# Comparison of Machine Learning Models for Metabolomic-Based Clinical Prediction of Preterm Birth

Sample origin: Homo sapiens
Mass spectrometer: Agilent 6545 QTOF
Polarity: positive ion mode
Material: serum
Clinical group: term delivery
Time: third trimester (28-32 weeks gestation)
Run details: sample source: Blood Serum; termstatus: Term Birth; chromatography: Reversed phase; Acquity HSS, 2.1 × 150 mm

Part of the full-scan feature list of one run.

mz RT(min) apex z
190.107 1.03 7.9e2 -
146.092 1.03 6.6e2 -
128.070 1.03 6.0e2 -
289.089 1.03 5.8e2 -
174.113 1.03 5.8e2 -
229.120 1.03 5.6e2 -
160.107 1.03 5.4e2 -
220.118 1.03 4.5e2 -
172.096 1.03 4.5e2 -
186.087 1.04 2.8e3 -
148.097 1.04 2.1e3 -
169.035 1.04 2.0e3 -
198.074 1.04 1.9e3 -
205.048 1.04 1.8e3 -
291.104 1.04 1.2e3 -
140.032 1.04 9.2e2 -
133.079 1.04 7.1e2 -
126.055 1.04 7.1e2 -
188.092 1.04 6.4e2 -
210.074 1.04 6.2e2 -
217.119 1.04 5.0e2 -
284.169 1.04 4.7e2 -
263.110 1.04 2.1e3 -
186.112 1.04 1.7e3 -
262.128 1.04 7.4e2 -
261.094 1.04 7.2e2 -
217.154 1.04 5.6e2 -
337.145 1.04 4.7e2 -
212.089 1.05 1.2e3 -
217.068 1.05 8.3e2 -
159.063 1.05 6.0e2 -
187.109 1.05 4.5e2 -
231.084 1.05 1.6e3 -
167.091 1.05 6.0e2 -
204.123 1.05 4.6e2 -
175.048 1.06 9.0e2 -
127.047 1.07 2.0e3 -
129.066 1.07 6.4e2 -
213.037 1.08 8.2e2 -
70.065 1.09 1.2e3 -
86.096 1.10 1.6e3 -
90.055 1.10 5.5e2 -
134.026 1.10 4.9e2 -
199.117 1.10 7.0e2 -
294.154 1.10 4.6e2 -
127.072 1.10 4.5e2 -
154.047 1.11 2.6e3 -
90.091 1.11 1.0e3 -
192.087 1.12 5.3e2 -
224.936 1.13 5.1e2 -
98.984 1.14 7.5e2 -
153.065 1.15 7.9e2 -
156.036 1.15 1.7e3 -
131.929 1.16 1.1e3 -
202.060 1.16 7.8e2 -
172.956 1.16 5.0e2 -
142.939 1.16 4.7e2 -
182.951 1.17 1.2e3 -
223.049 1.17 9.5e2 -
321.016 1.18 8.8e2 -
85.498 1.18 9.8e2 -
164.920 1.19 7.6e2 -
209.060 1.20 2.4e3 -
194.556 1.20 8.2e2 -
193.997 1.20 7.3e2 -
104.039 1.20 1.5e3 -
188.000 1.20 1.1e3 -
238.013 1.21 2.9e3 -
158.045 1.21 2.8e3 -
215.070 1.21 2.0e3 -
120.014 1.21 1.2e3 -
146.973 1.22 6.1e2 -
136.048 1.22 1.6e3 -
191.972 1.22 5.8e2 -
88.018 1.22 4.6e2 -
103.023 1.23 3.4e3 -
192.979 1.23 3.0e3 -
191.053 1.23 1.8e3 -
81.010 1.23 1.2e3 -
75.010 1.23 1.0e3 -
286.044 1.23 6.3e2 -
132.987 1.23 5.9e2 -
94.504 1.23 2.4e3 -
114.025 1.23 1.2e3 -
239.018 1.23 5.3e2 -
214.141 1.24 1.9e3 -
149.046 1.24 2.2e3 -
313.080 1.24 1.4e3 -
219.084 1.24 9.4e2 -
205.046 1.24 7.7e2 -
196.042 1.25 1.7e3 -
251.043 1.25 6.2e2 -
190.143 1.25 4.8e2 -
284.169 1.26 3.3e3 1
218.102 1.26 2.0e3 -
299.029 1.26 1.4e3 -
167.091 1.26 1.4e3 -
152.031 1.26 1.1e3 -
204.159 1.26 1.0e3 -
146.117 1.26 9.9e2 -
152.069 1.26 9.6e2 -
146.092 1.26 7.0e2 -
111.020 1.26 6.6e2 -
315.002 1.26 5.9e2 -
234.169 1.26 5.9e2 -
157.097 1.26 5.1e2 -
98.096 1.26 4.6e2 -
159.028 1.26 2.4e3 -
218.174 1.26 2.0e3 1
204.063 1.26 2.0e3 -
176.091 1.26 1.7e3 -
302.120 1.26 1.5e3 1
148.097 1.26 1.5e3 -
348.164 1.26 1.3e3 -
144.102 1.26 1.2e3 -
100.075 1.26 1.2e3 -
351.276 1.26 1.2e3 -
203.138 1.26 1.1e3 -
318.079 1.26 1.0e3 -
216.097 1.26 1.0e3 -
149.080 1.26 1.0e3 -
391.076 1.26 8.3e2 -
116.106 1.26 7.9e2 -
110.059 1.26 7.2e2 -
191.019 1.26 6.8e2 -
201.123 1.26 6.7e2 -
299.195 1.26 6.4e2 -
227.139 1.26 6.3e2 -
224.089 1.26 6.1e2 -
172.096 1.26 5.9e2 -
142.122 1.26 5.7e2 -
269.160 1.26 5.5e2 -
386.201 1.26 5.3e2 -
365.299 1.26 5.2e2 -
217.124 1.26 4.8e2 -
56.049 1.26 4.6e2 -
373.065 1.26 4.5e2 -
395.302 1.27 3.0e3 1
184.096 1.27 2.4e3 -
153.065 1.27 2.1e3 -
104.053 1.27 2.1e3 -
344.132 1.27 2.0e3 1
311.195 1.27 1.9e3 1
217.068 1.27 1.8e3 -
186.112 1.27 1.8e3 -
125.071 1.27 1.8e3 -
160.107 1.27 1.8e3 -
328.222 1.27 1.5e3 -
260.160 1.27 1.5e3 -
439.328 1.27 1.2e3 1
128.070 1.27 1.2e3 -
318.118 1.27 1.1e3 -
156.101 1.27 1.1e3 -
134.117 1.27 1.1e3 -
293.170 1.27 9.9e2 -
219.096 1.27 9.6e2 -
296.123 1.27 8.9e2 -
266.158 1.27 8.7e2 -
114.055 1.27 8.6e2 -
267.058 1.27 8.3e2 -
190.053 1.27 8.3e2 -
204.124 1.27 8.2e2 -
187.108 1.27 8.0e2 -
357.165 1.27 7.9e2 -
226.045 1.27 7.2e2 -
139.050 1.27 7.0e2 -
170.081 1.27 6.8e2 -
312.110 1.27 6.7e2 -
246.143 1.27 6.3e2 -
230.112 1.27 6.2e2 -
259.128 1.27 5.6e2 -
288.202 1.27 5.4e2 -
143.117 1.27 5.3e2 -
405.025 1.27 5.1e2 -
246.096 1.27 5.0e2 -
140.143 1.27 5.0e2 -
326.122 1.27 4.9e2 -
293.242 1.27 4.6e2 -
102.091 1.27 3.3e3 -
198.112 1.27 3.0e3 -
190.107 1.27 2.1e3 -
153.040 1.27 1.6e3 -
166.085 1.27 1.3e3 -
172.133 1.27 1.3e3 -
172.169 1.27 9.6e2 -
232.118 1.27 7.9e2 -
174.992 1.27 7.6e2 -
214.107 1.27 7.6e2 -
243.083 1.27 7.1e2 -
84.044 1.27 7.0e2 -
244.125 1.27 6.6e2 -
203.106 1.27 6.5e2 -
185.165 1.27 6.4e2 -
226.107 1.27 5.9e2 -
230.064 1.27 5.3e2 -
233.149 1.27 5.1e2 -
234.097 1.27 5.0e2 -
126.066 1.27 5.0e2 -
247.129 1.27 5.0e2 -
187.037 1.27 4.8e2 -
